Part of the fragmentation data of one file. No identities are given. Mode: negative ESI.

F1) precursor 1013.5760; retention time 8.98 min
mass;abundance
915.6033;100.0
333.2796;17.9
916.1185;16.7
159.1102;13.6
200.9626;12.4
179.2322;11.7

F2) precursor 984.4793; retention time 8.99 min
mass;abundance
303.2333;100.0
766.5388;68.8
283.2643;56.9
886.4987;40.8
96.9698;31.1
198.9179;11.0
480.3100;8.0
216.9277;7.7
78.9585;7.1
259.2430;5.8
317.2468;4.6
389.9786;4.4
216.2087;4.4
251.8442;4.2

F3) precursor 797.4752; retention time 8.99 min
mass;abundance
281.2493;100.0
152.9960;45.9
417.2414;36.8
78.9587;31.0
699.5009;25.6
656.7205;8.2
287.1417;7.6
185.2157;7.5
207.2418;6.1
93.0013;6.0
398.4108;5.8
225.2507;5.5

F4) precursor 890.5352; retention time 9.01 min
mass;abundance
329.2490;100.0
303.2329;99.7
283.2646;79.3
792.5578;74.5
305.2490;58.2
309.2798;52.2
307.2643;45.3
96.9694;16.2
78.9586;13.8
241.0111;8.3
284.2662;7.4
308.2671;7.3
480.3063;7.1
196.0385;6.3

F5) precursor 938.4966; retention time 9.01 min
mass;abundance
281.2491;100.0
742.5387;45.1
96.9696;29.4
535.1328;7.0
442.8844;6.2
129.9943;5.8
153.9121;5.7
350.1455;5.6
136.1646;5.4

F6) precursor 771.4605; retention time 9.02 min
mass;abundance
255.2326;100.0
281.2487;68.6
152.9960;67.4
673.4849;48.2
391.2278;29.3
78.9589;29.3
417.2422;18.2
409.2375;16.0
96.9601;13.8
96.9695;6.6
283.2617;6.0
349.7737;4.4
711.5376;4.2
545.6696;4.0

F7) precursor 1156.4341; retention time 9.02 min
mass;abundance
216.9292;100.0
281.2488;96.7
862.5043;82.8
742.5445;46.8
96.9694;17.1
314.9062;15.8
198.9181;14.4
549.3263;13.7
1073.4994;12.8
1016.6304;12.1
625.0979;11.8
122.1045;11.6
86.1192;9.6

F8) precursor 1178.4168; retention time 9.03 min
mass;abundance
281.2478;100.0
742.5379;48.2
964.4498;47.3
300.8663;43.3
336.8876;41.5
318.8754;39.5
216.9288;33.4
862.5016;17.4
96.9700;13.6
935.8472;12.0
1109.2590;11.9
1158.1619;11.5
420.4934;11.2
198.9180;11.2

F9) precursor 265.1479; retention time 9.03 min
mass;abundance
265.1481;100.0
96.9601;28.7

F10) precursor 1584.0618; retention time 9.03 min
mass;abundance
281.2491;100.0
742.5431;48.0
907.5762;13.7
1136.6799;13.3
585.1443;13.2
643.0709;12.8
444.7897;12.6
517.4745;12.2
282.2523;12.0
339.1826;11.9
405.7860;11.2
439.3729;10.8
262.6601;9.4
149.6380;7.7

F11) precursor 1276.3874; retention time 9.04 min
mass;abundance
336.8878;100.0
281.2475;68.2
300.8636;67.6
216.9285;62.4
742.5380;61.1
964.4497;60.1
982.4694;58.7
318.8762;32.9
903.0167;20.7
773.6650;20.6
374.7265;20.4
879.9362;19.6
198.9190;19.2
1268.2587;18.6

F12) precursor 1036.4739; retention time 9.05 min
mass;abundance
281.2476;100.0
742.5369;70.6
96.9696;67.5
194.9469;24.8
78.9585;16.1
477.4045;15.0
79.9395;12.1

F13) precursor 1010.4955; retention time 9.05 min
mass;abundance
96.9696;100.0
891.7879;18.9
427.8101;17.8
152.9510;17.2
484.4507;17.1
283.7881;16.6
130.1120;16.3
442.4264;14.9

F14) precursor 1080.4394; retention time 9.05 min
mass;abundance
281.2492;100.0
300.8672;32.2
96.9695;30.7
742.5458;25.9
216.9293;20.9
78.9586;20.4
964.4514;11.1
318.8786;7.4
627.2094;7.3
547.3751;6.5
273.1851;6.4
177.2208;5.6

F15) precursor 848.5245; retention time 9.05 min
mass;abundance
331.2652;100.0
305.2489;90.0
750.5442;44.0
788.6344;11.6
529.7055;8.0
634.8280;7.3
303.2390;7.2
609.7567;7.1
433.4969;6.3

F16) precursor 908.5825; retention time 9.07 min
mass;abundance
96.9696;100.0
78.9587;29.0
281.2495;5.0
840.5355;4.9
357.3696;4.8
511.6973;4.4
156.8719;3.9
348.8925;3.6

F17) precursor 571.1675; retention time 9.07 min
mass;abundance
473.1906;100.0

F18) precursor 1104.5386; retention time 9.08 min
mass;abundance
96.9697;100.0
78.9586;16.6
543.5666;13.3
1091.3909;13.1
114.0828;10.7
194.9468;10.3
233.9286;10.0
455.4899;10.0
336.6822;9.8
111.1175;8.3

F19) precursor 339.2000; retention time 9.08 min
mass;abundance
339.1997;100.0
302.0942;2.5
177.1897;2.5
223.8934;2.4
88.9929;2.3
111.9227;2.3

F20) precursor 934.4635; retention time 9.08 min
mass;abundance
253.2175;100.0
96.9697;55.6
281.2486;37.2
716.5261;30.6
283.2649;19.2
836.4831;14.1
78.9586;11.4
382.3934;11.0
373.9947;10.3
495.3864;9.0
508.8498;9.0
345.3538;8.7
397.9821;8.0
340.2665;8.0

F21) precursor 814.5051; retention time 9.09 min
mass;abundance
253.2175;100.0
283.2645;47.3
281.2487;34.4
305.2489;34.4
716.5239;26.3
152.9957;14.7
78.9587;13.1
727.5341;10.8
255.2331;10.8
96.9695;9.3
311.2968;8.0
419.2595;7.6
754.5767;6.9
307.2635;6.0

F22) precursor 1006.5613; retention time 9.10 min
mass;abundance
96.9697;100.0
78.9587;39.1
176.9362;12.5
715.4097;8.9
355.2907;8.9
247.7922;7.6

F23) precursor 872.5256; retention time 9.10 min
mass;abundance
327.2335;100.0
774.5526;57.5
464.3156;37.2
283.2436;30.8
96.9696;28.2
446.3043;9.8
78.9586;9.8
400.4901;7.7
65.8843;5.6

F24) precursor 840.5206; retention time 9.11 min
mass;abundance
281.2488;100.0
283.2645;55.0
742.5421;30.1
152.9959;28.7
96.9696;28.4
307.2645;26.6
279.2332;26.5
78.9588;22.2
753.5458;17.3
419.2573;16.5
333.2802;14.9
305.2490;11.9
255.2328;11.6
253.2177;10.0

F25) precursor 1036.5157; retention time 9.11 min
mass;abundance
96.9695;100.0
78.9588;28.4
194.9465;26.1
176.9359;23.5
840.5491;18.0
920.8802;6.8
513.5760;5.7
561.6697;5.5
454.5441;5.3
122.8442;4.9

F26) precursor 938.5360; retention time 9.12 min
mass;abundance
96.9697;100.0
78.9589;25.4
176.9363;17.9
283.2643;13.1
753.5469;12.5
281.2479;7.9
194.9465;7.2
152.9955;5.7
333.2797;4.7
742.5331;4.5
307.2621;4.1
225.0257;4.0
186.1798;3.8
530.7303;3.8

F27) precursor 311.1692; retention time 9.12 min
mass;abundance
311.1691;100.0
183.0118;2.5
192.9446;0.6

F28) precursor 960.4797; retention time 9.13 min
mass;abundance
281.2485;100.0
742.5396;89.5
96.9697;75.1
307.2654;71.6
279.2323;54.6
862.5090;52.0
283.2647;50.1
78.9587;39.0
198.9177;34.4
216.9288;29.8
255.2329;17.6
584.0509;10.6
152.9960;10.3
253.2180;10.0

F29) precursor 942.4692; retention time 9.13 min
mass;abundance
305.2493;100.0
724.5314;49.2
844.4937;20.8
436.2804;19.4
96.9696;18.5
198.9180;13.6
78.9588;10.2
418.2740;4.9
216.9291;3.4

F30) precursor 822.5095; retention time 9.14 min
mass;abundance
305.2492;100.0
724.5311;22.6
436.2838;11.3
418.2734;3.7
96.9696;3.6
306.2524;3.5

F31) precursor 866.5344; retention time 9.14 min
mass;abundance
307.2646;100.0
281.2488;58.7
768.5603;27.2
96.9698;22.2
337.3127;17.7
78.9589;15.3
152.9957;15.2
279.2339;10.4
309.2800;10.3
779.5635;10.2
305.2481;8.1
140.0123;6.5
361.3106;4.1
473.3028;3.2

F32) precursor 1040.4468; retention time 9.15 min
mass;abundance
305.2492;100.0
844.4951;47.6
216.9280;45.5
724.5311;39.4
96.9696;29.6
198.9182;29.2
78.9584;8.6
436.2833;7.5
826.9416;7.5
350.0087;6.9
953.4489;6.7
781.9758;6.3
87.0190;5.3
346.9360;5.1

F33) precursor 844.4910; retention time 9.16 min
mass;abundance
305.2490;100.0
281.2487;60.2
295.2646;23.8
724.5306;18.7
784.5923;13.6
436.2839;12.6
96.9698;4.4
267.2316;4.1
655.4236;3.2

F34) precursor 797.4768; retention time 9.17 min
mass;abundance
281.2490;100.0
152.9960;40.0
417.2410;32.0
699.5020;21.9
78.9587;9.5
435.2553;9.0
307.2625;6.3
498.0340;6.2
658.3483;6.2

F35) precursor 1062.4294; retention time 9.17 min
mass;abundance
305.2489;100.0
96.9694;61.6
216.9288;21.3
300.8647;17.2
724.5297;15.0
160.0690;11.9
177.9312;11.7
186.8095;11.4
97.1229;10.6

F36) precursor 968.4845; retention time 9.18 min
mass;abundance
305.2486;100.0
96.9698;72.7
750.5422;50.5
870.5137;24.4
78.9588;22.1
216.9285;9.8
331.2670;9.0
198.9172;8.3
347.9246;6.7
919.3928;6.2
176.9362;6.1
194.9470;6.1
84.9954;4.9
94.1322;4.5

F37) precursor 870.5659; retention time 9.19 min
mass;abundance
96.9696;100.0
305.2487;77.6
78.9588;33.5
750.5468;21.2
699.2839;6.0
856.8799;5.5
462.2988;5.0
712.0896;4.9
310.1261;4.8
191.8131;4.3

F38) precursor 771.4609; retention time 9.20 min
mass;abundance
281.2490;100.0
255.2329;97.7
152.9953;67.6
673.4828;63.1
308.2681;62.4
307.2647;44.5
309.2719;42.3
78.9586;41.6
391.2268;38.0
417.2422;16.5
283.2587;14.6
282.2535;13.9
409.2377;9.1
403.1475;8.7

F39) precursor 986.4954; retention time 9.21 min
mass;abundance
307.2651;100.0
281.2486;54.2
768.5575;41.3
888.5191;25.2
96.9695;20.6
198.9187;7.5
78.9588;7.1
894.6255;5.4
954.7581;5.1
216.9283;5.0
391.0250;4.9
531.1015;4.9
307.2327;4.7
527.7642;4.6

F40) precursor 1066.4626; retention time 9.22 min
mass;abundance
305.2490;100.0
870.5021;47.9
750.5516;45.7
96.9695;44.8
216.9282;37.2
198.9178;21.9
78.9589;9.2
778.3987;6.8
92.0657;5.9
252.0946;5.4
100.0791;4.8

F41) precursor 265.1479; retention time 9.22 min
mass;abundance
265.1481;100.0
96.9601;29.6

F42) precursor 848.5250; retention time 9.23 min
mass;abundance
305.2491;100.0
750.5477;22.2
462.3001;11.6
444.2896;4.0
306.2537;3.3
96.9696;3.1

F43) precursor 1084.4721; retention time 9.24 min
mass;abundance
216.9286;100.0
307.2641;82.2
888.5171;71.4
768.5596;43.1
281.2494;23.1
198.9182;22.4
96.9695;21.3
249.0429;11.8
109.9655;11.5
526.0699;11.3
113.9091;11.3
169.0380;9.5

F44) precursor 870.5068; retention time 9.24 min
mass;abundance
305.2484;100.0
96.9696;32.3
750.5428;19.3
78.9589;9.9
462.2953;8.7
671.0041;5.9
156.0779;5.5
304.9211;5.1
91.8785;4.5
91.9037;4.1

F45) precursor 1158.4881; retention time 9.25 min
mass;abundance
216.9286;100.0
198.9182;45.8
96.9696;38.6
314.9057;10.9
464.2592;5.9
847.9217;5.7
176.9365;5.0

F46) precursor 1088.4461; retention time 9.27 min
mass;abundance
305.2485;100.0
750.5483;29.4
96.9697;26.7
637.5046;16.9
198.9184;16.8
216.1923;16.3
221.1695;16.0
589.6030;15.8
270.0471;15.0
180.0800;13.6
127.0621;13.2
298.2966;12.5

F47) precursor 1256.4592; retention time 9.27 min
mass;abundance
216.9285;100.0
198.9179;34.5
96.9697;13.1
314.9062;13.0
1237.4672;9.4
804.9797;9.1
92.0427;7.1
260.9921;6.8
170.1067;6.7

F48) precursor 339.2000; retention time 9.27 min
mass;abundance
339.1999;100.0
168.1827;1.8
50.9430;1.5

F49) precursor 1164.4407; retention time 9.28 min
mass;abundance
305.2493;100.0
216.9296;87.5
96.9695;70.8
1151.2712;59.6
1043.2515;59.3
762.9372;57.6
450.2276;54.1
778.9795;53.0
725.4012;52.3
260.8738;51.9
131.9326;51.8
982.4112;50.9
690.4144;50.2
751.4217;49.4

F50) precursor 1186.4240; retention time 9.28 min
mass;abundance
972.4376;100.0
766.5400;89.8
305.2502;83.6
531.8217;79.9
300.8667;78.4
96.9699;77.8
907.6613;71.0
96.0214;70.6
216.9295;66.6
118.8563;64.2
137.9252;63.2
224.1325;60.0
96.0487;58.1

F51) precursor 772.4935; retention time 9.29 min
mass;abundance
255.2332;100.0
674.5134;25.3
227.2015;20.4
96.9696;9.6
256.2381;6.2
78.9586;3.3
436.2823;3.2

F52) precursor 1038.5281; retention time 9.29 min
mass;abundance
96.9696;100.0
78.9588;33.7
176.9363;28.8
194.9464;27.1
842.5771;5.6
797.8591;4.0
790.3765;3.9
445.0771;3.3

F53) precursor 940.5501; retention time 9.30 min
mass;abundance
96.9697;100.0
176.9360;23.0
78.9586;18.7
194.9474;5.5

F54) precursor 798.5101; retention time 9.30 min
mass;abundance
281.2488;100.0
255.2332;75.5
700.5309;30.6
282.2526;6.1
78.9587;6.0
96.9696;5.9
436.2846;4.7

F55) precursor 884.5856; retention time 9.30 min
mass;abundance
96.9697;100.0
78.9587;28.8
281.2502;7.2
817.1263;6.5
468.7506;5.6

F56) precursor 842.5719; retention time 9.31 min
mass;abundance
96.9696;100.0
78.9588;27.1
279.2333;3.8

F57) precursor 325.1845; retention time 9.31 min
mass;abundance
325.1844;100.0
183.0126;3.4
134.8454;0.7
140.8426;0.7
219.1463;0.7
154.1474;0.7
216.9501;0.6
73.9979;0.6

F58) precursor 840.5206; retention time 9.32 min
mass;abundance
279.2332;100.0
283.2648;70.6
281.2495;28.0
742.5405;24.2
753.5496;19.0
152.9958;16.0
78.9588;12.4
419.2575;12.0
307.2646;9.8
303.2331;6.3
96.9696;5.7
333.2806;5.5
780.6006;5.0
279.2042;4.4

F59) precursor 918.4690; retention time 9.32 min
mass;abundance
281.2488;100.0
255.2327;54.8
700.5328;45.5
96.9698;34.1
820.4919;21.4
198.9181;20.9
216.9287;5.5
78.9587;5.2
685.6202;4.5
241.0114;4.4
561.3629;4.3
149.9984;4.1
95.9363;4.0
169.9870;3.8

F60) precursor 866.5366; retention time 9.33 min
mass;abundance
305.2491;100.0
283.2644;33.7
768.5580;30.3
307.2645;22.5
281.2489;13.9
96.9697;9.2
279.2329;8.6
78.9587;6.6
480.3085;4.6
309.2795;3.9

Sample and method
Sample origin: Homo sapiens
Instrument: Thermo Q Exactive Orbitrap
Material: LNCaP AI cells
Method: negative polarity, reversed-phase C18
Extract: butanol-methanol (1:1)
Strain: LNCaP AI
Sample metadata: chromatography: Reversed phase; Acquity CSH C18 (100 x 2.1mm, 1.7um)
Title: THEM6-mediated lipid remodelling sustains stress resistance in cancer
